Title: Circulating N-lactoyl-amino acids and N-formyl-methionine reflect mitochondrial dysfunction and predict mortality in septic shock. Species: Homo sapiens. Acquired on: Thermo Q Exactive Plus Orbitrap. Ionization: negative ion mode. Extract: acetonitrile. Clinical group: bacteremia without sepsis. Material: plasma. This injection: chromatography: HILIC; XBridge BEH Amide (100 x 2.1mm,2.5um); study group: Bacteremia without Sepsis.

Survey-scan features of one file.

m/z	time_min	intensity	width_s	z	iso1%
92.025	4.78	1.1e5	44	-	-
397.116	4.78	8.2e4	15	-	-
163.040	4.78	8.0e4	8	-	-
102.064	4.78	7.4e4	49	-	-
383.122	4.78	5.6e4	5	-	-
361.007	4.78	5.5e4	11	-	-
447.009	4.78	5.5e4	8	-	-
107.050	4.78	5.5e4	7	-	-
158.939	4.78	5.0e4	20	-	-
401.062	4.78	5.0e4	6	-	-
280.084	4.78	4.8e4	10	-	-
570.092	4.78	4.7e4	6	-	-
278.043	4.78	4.3e4	5	-	-
606.083	4.78	4.2e4	5	-	-
344.073	4.78	4.1e4	7	-	-
396.119	4.78	3.4e4	5	-	-
460.985	4.78	3.2e4	8	-	-
93.035	4.78	3.1e4	6	-	-
236.953	4.78	2.2e4	8	-	-
112.015	4.80	3.1e5	10	-	-
111.031	4.80	3.1e5	10	-	-
360.130	4.80	2.2e5	6	1	16
140.023	4.80	1.7e5	10	-	-
281.957	4.80	1.4e5	10	-	-
241.988	4.80	9.7e4	12	-	-
139.020	4.80	8.5e4	10	-	-
139.032	4.80	7.4e4	10	-	-
467.090	4.80	6.6e4	7	-	-
541.265	4.80	6.0e4	7	-	-
141.011	4.80	5.0e4	18	-	-
217.083	4.80	5.0e4	5	-	-
339.056	4.80	4.4e4	6	-	-
277.074	4.80	3.8e4	6	-	-
119.050	4.80	3.3e4	5	-	-
485.030	4.80	3.1e4	6	-	-
264.035	4.82	7.1e5	11	1	7
239.991	4.82	3.8e5	12	-	-
181.949	4.82	2.6e5	7	-	-
409.035	4.82	2.4e5	10	-	-
445.012	4.82	2.0e5	10	-	-
